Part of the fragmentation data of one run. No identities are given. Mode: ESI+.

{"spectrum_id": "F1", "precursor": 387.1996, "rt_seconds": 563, "MZ": [387.1992,385.2585,385.3001,341.1898,173.9592,295.2203,340.3187,199.1439,385.3501,131.0656,339.3432,371.2263,129.0663,238.2581,191.1438,317.9860,340.1064,385.1805], "i": [1.00,0.37,0.19,0.13,0.08,0.07,0.06,0.06,0.06,0.05,0.05,0.05,0.05,0.04,0.04,0.04,0.03,0.03]}

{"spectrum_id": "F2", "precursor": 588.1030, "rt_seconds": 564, "MZ": [117.0897,175.1284,87.0432,233.1732,115.0747,113.1339,418.9899,157.1203,252.9428,82.9415,263.2037,272.1471,118.0936,107.0303,320.7382,475.3740,166.1293,185.1189,433.1735,310.3078,337.8061,81.0658], "i": [1.00,0.44,0.41,0.34,0.33,0.25,0.22,0.22,0.20,0.18,0.18,0.18,0.17,0.16,0.16,0.16,0.14,0.14,0.14,0.14,0.14,0.13]}

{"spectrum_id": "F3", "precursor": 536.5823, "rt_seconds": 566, "MZ": [282.2784,281.2957,299.3039,283.2852,374.1663,154.9895,203.0676,356.0723,489.8005,284.8068,93.0665,385.3039,509.8686,370.1952,533.3318,88.0434,156.1104,307.7969,309.9951,157.9275,532.6341,492.9831], "i": [1.00,0.19,0.14,0.11,0.07,0.07,0.06,0.06,0.06,0.06,0.06,0.06,0.06,0.06,0.06,0.05,0.05,0.05,0.05,0.05,0.05,0.05]}

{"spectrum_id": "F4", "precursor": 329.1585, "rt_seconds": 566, "MZ": [329.1570,327.2029,158.9676,174.9810,221.1508,90.9770,271.1145,327.1740,93.0350,123.1132,164.0311,186.0606,293.2840], "i": [1.00,0.12,0.10,0.08,0.08,0.07,0.07,0.07,0.06,0.06,0.06,0.06,0.06]}

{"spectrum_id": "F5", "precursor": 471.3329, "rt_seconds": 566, "MZ": [471.3283,284.1292,449.0626,109.0952,133.0815,311.3180,284.8148,357.1959,171.0097,311.8133,469.3038,268.8131,469.4415,240.9744,426.2941], "i": [1.00,0.08,0.07,0.06,0.06,0.06,0.05,0.05,0.04,0.04,0.04,0.04,0.04,0.03,0.03]}

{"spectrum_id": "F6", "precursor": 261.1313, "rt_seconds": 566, "MZ": [261.1298,231.0307,135.0092,171.9939,175.0670,204.8835,205.8858,177.0870,242.1655,205.0341], "i": [1.00,0.07,0.05,0.05,0.04,0.04,0.04,0.04,0.03,0.03]}

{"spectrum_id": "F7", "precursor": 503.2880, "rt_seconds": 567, "MZ": [503.2880,501.3297,457.2914,485.3564,284.8040,459.2697,342.2372,177.1139,325.3377,121.0941,365.0426,458.2767,168.0712,477.4050,286.7926,483.3512,335.1778,399.1710,399.2397], "i": [1.00,0.19,0.15,0.06,0.05,0.05,0.05,0.05,0.05,0.05,0.05,0.05,0.04,0.04,0.04,0.04,0.04,0.04,0.04]}

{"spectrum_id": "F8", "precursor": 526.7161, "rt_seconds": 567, "MZ": [190.8984,208.9130,191.9027,524.6049,523.5958,192.9045,524.3293,81.0287,136.1200,117.0849,188.9062,524.0884,184.9094,87.0563,385.0766,483.3619,95.0481,193.0361,204.1322,361.1792,190.9659,195.0692], "i": [1.00,0.20,0.13,0.12,0.11,0.11,0.11,0.08,0.08,0.08,0.08,0.08,0.08,0.07,0.07,0.07,0.06,0.06,0.06,0.06,0.06,0.06]}

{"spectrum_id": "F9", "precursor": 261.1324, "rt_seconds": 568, "MZ": [261.1292,251.9147,188.0970,259.1227,130.0769,146.9099], "i": [1.00,0.07,0.06,0.06,0.05,0.05]}

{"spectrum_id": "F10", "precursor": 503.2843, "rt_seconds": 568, "MZ": [503.2844,501.3438,457.2671,411.2664,500.3687,458.2775,459.2847,222.9780,186.0652,234.0775,295.1152,400.2379,337.1056,426.8735,333.1283,399.2304], "i": [1.00,0.16,0.13,0.10,0.10,0.08,0.07,0.07,0.07,0.07,0.06,0.06,0.06,0.06,0.06,0.05]}

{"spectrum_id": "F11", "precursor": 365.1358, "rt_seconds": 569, "MZ": [365.1377,363.2014,117.0928,151.1459,133.0842,173.1293,234.1640,363.2609,321.2624], "i": [1.00,0.14,0.08,0.08,0.08,0.08,0.07,0.06,0.05]}

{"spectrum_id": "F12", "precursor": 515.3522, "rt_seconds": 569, "MZ": [515.3536,190.9038,495.3051,239.0617,90.9618,502.0101,89.0781,180.8753,496.4596,512.2485,208.9041,268.8491,473.0165,512.5707,130.0759,169.1579,455.2610,344.9449,349.0519,512.5043,257.2662,90.9743], "i": [1.00,0.20,0.09,0.08,0.08,0.08,0.07,0.07,0.07,0.07,0.07,0.07,0.07,0.07,0.06,0.06,0.06,0.06,0.06,0.06,0.05,0.05]}

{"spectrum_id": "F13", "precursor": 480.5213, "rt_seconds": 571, "MZ": [480.5170,256.2593,419.2226,457.0849,252.1267,310.1549,253.2647,317.1127,297.1523,175.1286,190.0027,229.2313,212.1590,90.9776,168.0327,437.3396,478.0944,369.7911,436.0706,436.3819,197.9852,297.0700], "i": [1.00,0.09,0.08,0.08,0.07,0.07,0.07,0.07,0.06,0.06,0.06,0.06,0.05,0.05,0.05,0.05,0.05,0.04,0.04,0.04,0.04,0.04]}

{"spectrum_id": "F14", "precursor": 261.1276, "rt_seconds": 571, "MZ": [261.1282,241.2810,188.0531,191.8998,258.7940,201.1259], "i": [1.00,0.08,0.07,0.05,0.05,0.05]}

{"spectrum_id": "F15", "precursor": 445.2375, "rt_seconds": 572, "MZ": [445.2382,443.2932,443.3366,399.2535,404.9838,197.0841,101.0663,184.8815,284.1595,80.9456,109.0977,405.0253,277.0613,177.8781,409.9831,163.0835,215.1029,430.0960,216.9054,82.9405,88.0459,400.2466], "i": [1.00,0.25,0.20,0.05,0.04,0.04,0.04,0.04,0.04,0.03,0.03,0.03,0.03,0.03,0.03,0.03,0.03,0.03,0.03,0.03,0.03,0.03]}

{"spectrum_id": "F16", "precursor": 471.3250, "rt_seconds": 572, "MZ": [471.3283,267.8707,221.1526,277.2308,468.9490,176.1420,281.1304,336.8049,469.2464,216.1776,302.8200,402.2075,425.3022,469.3000,278.2105,454.3438], "i": [1.00,0.09,0.07,0.06,0.06,0.05,0.05,0.05,0.05,0.05,0.05,0.04,0.04,0.04,0.04,0.04]}

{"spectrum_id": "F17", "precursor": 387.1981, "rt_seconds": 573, "MZ": [387.2011,385.2566,339.3466,341.2128,381.9381,251.2410,385.1997,373.9409,385.3316,184.9918,371.2352,322.3058,340.3378,384.3189,320.8703,384.2672,80.9488,265.2184,371.2100,181.1554], "i": [1.00,0.23,0.09,0.06,0.05,0.04,0.04,0.04,0.04,0.04,0.04,0.03,0.03,0.03,0.03,0.02,0.02,0.02,0.02,0.02]}

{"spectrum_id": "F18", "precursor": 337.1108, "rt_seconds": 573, "MZ": [135.1222,217.1130,174.9765,110.1044,128.1058,226.2182,143.1697,81.0688,107.0831,335.0928,123.1143,114.0900,125.0922,204.1198,303.3040,321.0190,335.2209,155.1393], "i": [1.00,0.81,0.77,0.72,0.70,0.70,0.63,0.60,0.58,0.56,0.51,0.47,0.47,0.44,0.42,0.40,0.40,0.37]}

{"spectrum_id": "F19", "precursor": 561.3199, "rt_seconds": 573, "MZ": [559.3832,561.3267,282.2772,559.5195,310.3082,515.3257,309.3205,311.3109,82.9432,393.2037,559.4695,123.0776,191.9021,503.7859,97.0624,281.3137,124.0836,395.1793,231.1366,327.3395,133.1012,87.0420], "i": [1.00,0.78,0.30,0.19,0.13,0.09,0.08,0.07,0.06,0.06,0.06,0.06,0.06,0.06,0.05,0.05,0.05,0.05,0.05,0.05,0.04,0.04]}

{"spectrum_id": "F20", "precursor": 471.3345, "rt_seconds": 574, "MZ": [262.8465,419.2418,469.3636,135.0010,324.8206,353.2721,433.1185,178.0440,299.0510,303.1091,469.2784,175.1138,201.0698,352.9831,133.9906,424.3365,468.2539,468.5414,227.1267,344.7659,451.3161,469.3087], "i": [1.00,0.75,0.75,0.67,0.58,0.50,0.50,0.48,0.48,0.48,0.48,0.46,0.46,0.46,0.44,0.44,0.42,0.42,0.40,0.40,0.40,0.40]}

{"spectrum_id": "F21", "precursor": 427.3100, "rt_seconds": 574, "MZ": [324.3250,424.3852,226.9067,424.9861,166.1210,184.8895,383.2339,259.8923,425.4762,293.0490,425.2734,112.0360,85.9427], "i": [1.00,0.73,0.70,0.65,0.62,0.59,0.59,0.57,0.54,0.51,0.51,0.49,0.46]}

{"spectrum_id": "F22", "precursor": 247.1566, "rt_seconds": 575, "MZ": [124.0854,125.0894,148.0841,206.1370,80.9441,228.2286,83.0588,201.1072], "i": [1.00,0.12,0.08,0.05,0.03,0.03,0.02,0.02]}

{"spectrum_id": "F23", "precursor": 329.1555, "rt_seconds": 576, "MZ": [329.1576,284.8209,271.1259,80.9487,327.2632,271.1662,310.3099,315.1659,289.2169,132.9856,232.9772,283.1534,188.9519,327.1032,264.8522,285.1661,327.3462,326.3748], "i": [1.00,0.12,0.08,0.07,0.06,0.06,0.05,0.05,0.05,0.05,0.05,0.05,0.04,0.04,0.03,0.03,0.03,0.03]}

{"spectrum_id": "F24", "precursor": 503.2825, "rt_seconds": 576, "MZ": [503.2809,501.3342,457.2802,501.3716,458.3009,165.1069,295.1463,446.2471,337.0981,501.7751,443.3403,220.1532,339.1581,500.9987,189.1259,498.9919,286.8187,400.2473,399.2392], "i": [1.00,0.13,0.11,0.09,0.07,0.05,0.05,0.05,0.05,0.04,0.04,0.04,0.03,0.03,0.03,0.03,0.03,0.03,0.03]}

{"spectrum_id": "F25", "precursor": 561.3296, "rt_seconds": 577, "MZ": [561.3277,559.3821,559.5190,282.2778,310.3157,559.4595,223.0605,281.2955,557.5817,515.3049,416.8720,91.1215,190.8992,390.7733,443.2907,132.9839,290.8275,391.0283,140.9009,309.8442,333.0019,175.1267], "i": [1.00,0.83,0.57,0.17,0.10,0.08,0.06,0.06,0.05,0.05,0.05,0.05,0.04,0.04,0.04,0.04,0.04,0.04,0.04,0.04,0.04,0.03]}

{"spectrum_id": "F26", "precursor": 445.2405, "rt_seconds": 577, "MZ": [445.2413,443.3284,443.2989,315.0984,399.2335,400.1098,243.1213,399.8177,205.0454,131.0283,281.8817,255.2325,211.7946,250.0661,222.8551,367.2915,387.1822,403.2231,429.0660], "i": [1.00,0.18,0.15,0.06,0.06,0.06,0.06,0.05,0.05,0.05,0.05,0.04,0.04,0.04,0.03,0.03,0.03,0.03,0.03]}

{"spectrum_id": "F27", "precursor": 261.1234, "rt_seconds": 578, "MZ": [220.2012,245.1406,237.9222,171.0184], "i": [1.00,0.75,0.71,0.67]}

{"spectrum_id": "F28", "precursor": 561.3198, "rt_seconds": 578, "MZ": [561.3258,559.3818,559.5170,310.3120,282.2779,559.3064,559.4495,333.1560,559.1259,257.9647,283.2549,99.0785,557.4796,358.9907,117.0848,258.8163,309.3227,195.0990,469.2996,80.9446,132.0905,178.9238], "i": [1.00,0.86,0.32,0.15,0.08,0.08,0.06,0.06,0.05,0.05,0.05,0.05,0.05,0.04,0.04,0.04,0.04,0.04,0.04,0.04,0.04,0.04]}

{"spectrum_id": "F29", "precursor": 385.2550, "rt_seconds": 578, "MZ": [383.2766,385.2571,338.3412,341.1910,133.0838,383.2275,297.1594,80.9426,135.1230,219.0374,114.0956,137.1280,177.1650,339.3107,218.9171,321.3095,217.0834,327.0034,383.1651], "i": [1.00,0.68,0.18,0.16,0.13,0.10,0.08,0.07,0.07,0.07,0.06,0.06,0.06,0.06,0.06,0.06,0.05,0.05,0.05]}

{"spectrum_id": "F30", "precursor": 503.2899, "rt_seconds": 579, "MZ": [501.3794,501.3195,334.9619,270.9719,281.1471,477.4063,82.9456,135.1149,485.4199,235.1455,284.8071,345.0136,457.2895,237.1369,259.9648,352.8061,458.2036,198.0792,468.3195,175.1274,496.8238,275.1233], "i": [1.00,0.92,0.65,0.61,0.47,0.45,0.40,0.39,0.39,0.35,0.35,0.34,0.32,0.31,0.31,0.31,0.29,0.27,0.27,0.25,0.25,0.23]}

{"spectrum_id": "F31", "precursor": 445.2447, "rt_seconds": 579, "MZ": [445.2436,443.3341,443.2927,399.2390,107.9665,320.7171,108.0873,137.0605,233.0784,262.1482,184.0614,317.0177,442.9829,399.9346,191.9644,443.1122,427.1360,441.7390,266.9985], "i": [1.00,0.42,0.36,0.15,0.15,0.09,0.08,0.08,0.08,0.07,0.07,0.06,0.06,0.06,0.06,0.05,0.05,0.04,0.04]}

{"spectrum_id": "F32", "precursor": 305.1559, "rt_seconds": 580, "MZ": [305.1580,80.9462,109.0655,219.7912,213.2350,244.0723,303.1384,303.3109,303.1154], "i": [1.00,0.12,0.07,0.05,0.05,0.05,0.05,0.05,0.04]}

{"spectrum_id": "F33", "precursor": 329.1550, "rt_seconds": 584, "MZ": [329.1586,327.2060,283.1512,289.1486,175.1209,286.9901,308.2294,212.0268,85.0655,199.0923,311.3098,326.9048,244.1245], "i": [1.00,0.15,0.10,0.08,0.07,0.07,0.07,0.06,0.06,0.06,0.06,0.05,0.04]}

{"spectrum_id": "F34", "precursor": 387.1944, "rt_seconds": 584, "MZ": [387.1999,385.2592,341.1891,385.2962,82.9439,343.0576,95.0116,197.0658,329.0996,343.1823,385.1772,384.2205,222.8637,384.2794,180.9866,212.0591], "i": [1.00,0.23,0.19,0.13,0.11,0.10,0.07,0.06,0.06,0.06,0.06,0.05,0.05,0.05,0.04,0.04]}

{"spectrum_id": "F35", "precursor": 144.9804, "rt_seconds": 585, "MZ": [121.9633,144.9806,131.9592,121.9319,123.9615], "i": [1.00,0.53,0.29,0.04,0.03]}

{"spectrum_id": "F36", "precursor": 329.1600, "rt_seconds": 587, "MZ": [329.1572,327.2131,270.3127,286.9863,133.0898,301.2434,81.0710,132.0222,284.1529,327.3776,162.9932,312.3449,92.0456,170.9608,283.1266,283.1529,227.1237,310.3198,190.9623,239.2302,244.1016,261.1388], "i": [1.00,0.15,0.10,0.09,0.08,0.08,0.07,0.07,0.07,0.06,0.06,0.06,0.06,0.05,0.05,0.05,0.05,0.05,0.05,0.05,0.05,0.04]}

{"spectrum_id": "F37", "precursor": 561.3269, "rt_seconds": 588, "MZ": [561.3229,559.3775,559.5154,282.2792,515.3216,310.3424,559.3276,226.9516,327.3369,222.9759,498.1260,101.0569,235.0221,254.9814,226.1174,90.9748,230.1422,325.1439,385.2032,547.3644,157.1199,309.3223], "i": [1.00,0.83,0.35,0.17,0.11,0.08,0.08,0.07,0.06,0.05,0.05,0.05,0.05,0.05,0.04,0.04,0.04,0.04,0.04,0.04,0.04,0.04]}

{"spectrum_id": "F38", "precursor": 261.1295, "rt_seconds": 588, "MZ": [261.1278,92.9867,80.9476,138.1010,189.0863,203.1018,175.0735,259.1069], "i": [1.00,0.08,0.07,0.07,0.07,0.06,0.05,0.04]}

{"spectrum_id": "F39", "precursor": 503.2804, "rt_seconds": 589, "MZ": [503.2855,501.3219,457.2810,501.3742,154.0048,437.2076,209.1009,231.0972,457.2456,308.2014,175.1326,241.1561,274.9691,381.2919,485.3575,320.9594,355.2334,501.2030,339.2389,436.9843,159.1374,168.0333], "i": [1.00,0.14,0.13,0.08,0.07,0.05,0.05,0.05,0.05,0.04,0.04,0.04,0.04,0.04,0.04,0.03,0.03,0.03,0.03,0.03,0.03,0.03]}

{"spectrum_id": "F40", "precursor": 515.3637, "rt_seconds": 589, "MZ": [283.2593,411.2576,181.9440,512.4995,512.7872,513.0284,244.8432,350.1864,513.3472,284.9731,137.0988,328.1970,328.8157,347.1606,455.3821,430.8947,495.8338,180.8763,448.9490,472.4956,504.3025,512.4024], "i": [1.00,0.81,0.59,0.55,0.40,0.34,0.33,0.33,0.33,0.30,0.29,0.29,0.29,0.29,0.29,0.27,0.27,0.25,0.25,0.25,0.25,0.25]}

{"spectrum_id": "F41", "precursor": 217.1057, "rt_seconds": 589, "MZ": [217.1020,90.9751,80.9465,201.1238,157.0186,160.9998,176.9658], "i": [1.00,0.17,0.11,0.08,0.08,0.08,0.05]}

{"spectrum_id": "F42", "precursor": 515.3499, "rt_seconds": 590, "MZ": [515.3546,512.5015,512.8030,513.3804,180.0652,395.2227,513.5179,474.9891,411.2872,203.0637,489.7987,190.9041,89.0556,361.1518,469.3164,378.8245,240.0860,268.8158,447.0721,357.1714,457.2552,513.3365], "i": [1.00,0.07,0.05,0.05,0.04,0.04,0.04,0.04,0.04,0.03,0.03,0.03,0.03,0.03,0.03,0.03,0.03,0.03,0.03,0.02,0.02,0.02]}

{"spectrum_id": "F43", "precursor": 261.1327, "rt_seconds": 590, "MZ": [261.1288,90.9748,198.0843,138.0990,181.0853], "i": [1.00,0.25,0.06,0.05,0.05]}

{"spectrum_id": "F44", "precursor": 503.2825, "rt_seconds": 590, "MZ": [503.2812,501.3181,437.1939,501.3664,285.1350,500.0923,399.2364,149.1362,218.9191,462.1125,457.2798,501.4122,334.8985,365.1097,158.0657,291.2303,198.0816,501.1822,371.2665,500.4248,432.1557,462.9875], "i": [1.00,0.14,0.12,0.10,0.09,0.09,0.08,0.07,0.07,0.07,0.06,0.06,0.06,0.05,0.05,0.05,0.05,0.05,0.05,0.05,0.04,0.04]}

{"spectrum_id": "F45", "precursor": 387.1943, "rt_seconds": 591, "MZ": [387.1987,385.2522,341.1933,385.3428,283.1500,347.7904,339.3472,385.2007,83.0834,184.8953,385.1660,151.0652,177.1070,147.0633,162.9988,89.8790,124.0872,213.2011,285.1573,80.9470,90.1006,103.0703], "i": [1.00,0.32,0.04,0.04,0.04,0.04,0.03,0.03,0.03,0.03,0.03,0.03,0.03,0.03,0.03,0.02,0.02,0.02,0.02,0.02,0.02,0.02]}

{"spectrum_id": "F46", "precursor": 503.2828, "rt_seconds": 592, "MZ": [503.2814,457.2744,501.3381,136.1078,500.3626,461.0173,443.3228,251.1687,241.1118,365.1370,501.2605,332.9633,500.3015,123.0794,199.0004,485.3493,356.9963,80.9341,237.8759,335.1493,433.0186,80.9440], "i": [1.00,0.28,0.19,0.12,0.12,0.12,0.10,0.09,0.08,0.06,0.06,0.06,0.06,0.05,0.05,0.05,0.05,0.05,0.05,0.05,0.05,0.05]}

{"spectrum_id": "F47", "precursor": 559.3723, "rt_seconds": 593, "MZ": [556.3613,204.9873,557.3600,515.1943,157.1229,252.8859,458.2790,557.2996,134.9986,399.2310,515.3183,87.0423,396.1118,100.0851,453.1483,134.0215,539.5275,90.9764,281.0521,342.7771,446.1932,478.4001], "i": [1.00,0.52,0.48,0.47,0.44,0.44,0.42,0.42,0.41,0.41,0.41,0.38,0.38,0.34,0.34,0.33,0.33,0.31,0.31,0.31,0.31,0.31]}

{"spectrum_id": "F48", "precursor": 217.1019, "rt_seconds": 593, "MZ": [217.1021,80.9472,90.9280,90.9750], "i": [1.00,0.20,0.06,0.05]}

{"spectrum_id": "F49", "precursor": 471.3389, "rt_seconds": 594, "MZ": [468.2685,426.3058,303.0309,141.1619,402.0643,245.1078,135.0015,411.1615,83.0594,268.8228,205.1036,204.1225,311.1826,339.1765,469.3858,469.5334,386.9897,417.2605,163.0022,208.1687,451.0487,469.0804], "i": [1.00,0.55,0.48,0.41,0.38,0.35,0.34,0.34,0.32,0.32,0.31,0.30,0.30,0.28,0.27,0.27,0.25,0.25,0.24,0.24,0.24,0.24]}

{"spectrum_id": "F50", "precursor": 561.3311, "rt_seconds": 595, "MZ": [559.3797,559.5151,515.3195,558.4363,326.8776,559.3250,158.9708,559.2288,536.3513,310.3169,252.8765,304.9629,327.3360,182.8711,175.1358,254.9740,511.9739,364.9349,513.3366,226.9514,479.3198,298.9824], "i": [1.00,0.37,0.11,0.10,0.09,0.08,0.08,0.08,0.07,0.07,0.07,0.07,0.07,0.06,0.06,0.06,0.06,0.06,0.06,0.05,0.05,0.05]}

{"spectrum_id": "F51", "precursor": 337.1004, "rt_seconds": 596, "MZ": [337.1029,83.0852,213.1172,270.0029,335.1439,201.0145,270.0324,185.9344,335.2219,151.0957,163.1449,177.1624,320.2868], "i": [1.00,0.20,0.15,0.11,0.10,0.09,0.09,0.08,0.07,0.07,0.07,0.06,0.06]}

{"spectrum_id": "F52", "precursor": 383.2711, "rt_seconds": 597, "MZ": [383.2755,89.0589,367.7630,381.1547,294.8804,381.2303,232.1442,283.1509,281.1105,202.9674,272.9594,161.1311,204.1260,357.9619,381.3456,322.1212,325.1546,365.2161], "i": [1.00,0.08,0.08,0.08,0.07,0.07,0.07,0.07,0.07,0.06,0.06,0.06,0.06,0.06,0.05,0.05,0.05,0.05]}

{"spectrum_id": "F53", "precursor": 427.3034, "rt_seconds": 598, "MZ": [427.3039,90.9743,252.8764,383.1977,193.0489,336.3318,91.9768,197.0809,267.0513,113.0828,184.8873,424.4539,208.9122,277.0856,237.1226,425.4337,424.8017,362.9614,386.9824,425.4661], "i": [1.00,0.07,0.06,0.05,0.05,0.05,0.04,0.04,0.04,0.04,0.04,0.04,0.03,0.03,0.03,0.03,0.03,0.03,0.03,0.03]}

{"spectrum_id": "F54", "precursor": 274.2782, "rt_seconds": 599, "MZ": [205.0640,256.2530,231.1346,158.9631,157.1200,120.9756,150.0998,217.1022,135.0104], "i": [1.00,0.97,0.85,0.79,0.73,0.64,0.61,0.58,0.55]}

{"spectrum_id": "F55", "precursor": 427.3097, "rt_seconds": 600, "MZ": [427.3048,90.9751,261.0719,258.8709,275.7426,404.3465,203.0791,424.5079,258.8967,425.1490,425.3596,425.4846,387.2341,302.1697,197.0727,386.9804,190.8586,252.2652,145.1009,80.9462,226.9531,425.3287], "i": [1.00,0.15,0.10,0.08,0.08,0.07,0.07,0.07,0.06,0.05,0.05,0.05,0.05,0.04,0.04,0.04,0.04,0.04,0.04,0.03,0.03,0.03]}

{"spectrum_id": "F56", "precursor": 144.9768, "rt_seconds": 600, "MZ": [121.9656,131.9593,128.1398], "i": [1.00,0.22,0.03]}

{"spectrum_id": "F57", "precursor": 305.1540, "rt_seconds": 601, "MZ": [305.1569,303.1013,250.1639,303.1451,120.9856,194.1225,237.0007,303.3177,80.9465,246.2173,113.0581,161.0183], "i": [1.00,0.11,0.09,0.09,0.09,0.08,0.08,0.07,0.07,0.06,0.06,0.05]}

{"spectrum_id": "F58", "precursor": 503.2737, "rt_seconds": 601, "MZ": [457.2802,501.3410,304.9738,169.0449,354.2359,420.1293,337.2499,190.9683,360.9900,336.9929,424.1144,134.9947,399.2439,446.9854,353.2227,138.0131,495.8463,284.9811,413.7764,357.2611,499.9744,272.1417], "i": [1.00,0.54,0.34,0.28,0.24,0.23,0.21,0.20,0.20,0.19,0.18,0.18,0.18,0.18,0.17,0.16,0.16,0.15,0.15,0.14,0.13,0.12]}

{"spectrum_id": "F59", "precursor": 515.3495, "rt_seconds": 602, "MZ": [515.3545,199.0863,256.2599,283.2653,117.0914,135.0034,148.9360,163.0271,198.0119,175.0224,253.0962,221.7618,388.0772,412.2914,513.3393,256.9110,473.2657,218.9088,327.1214,369.2220,494.8758,512.4140], "i": [1.00,0.05,0.05,0.05,0.04,0.04,0.04,0.04,0.04,0.04,0.04,0.04,0.04,0.04,0.04,0.03,0.03,0.03,0.03,0.03,0.03,0.03]}

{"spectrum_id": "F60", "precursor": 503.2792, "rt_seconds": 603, "MZ": [503.2808,457.2700,501.3737,437.2013,501.3303,134.9984,298.9944,223.1461,280.9704,399.2287,194.0757,247.2058,333.1141,329.8057,332.8797,350.0209,439.0191,225.1100,368.9893,146.0218,437.2487,501.2973], "i": [1.00,0.12,0.08,0.07,0.06,0.06,0.06,0.06,0.05,0.05,0.05,0.05,0.05,0.04,0.04,0.03,0.03,0.03,0.03,0.03,0.03,0.03]}

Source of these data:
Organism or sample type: Homo sapiens
Instrument: maXis
Study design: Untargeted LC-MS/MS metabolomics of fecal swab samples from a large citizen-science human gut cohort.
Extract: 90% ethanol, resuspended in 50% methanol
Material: feces
Study: AmericanGut3K dataset
Tags: Fecal
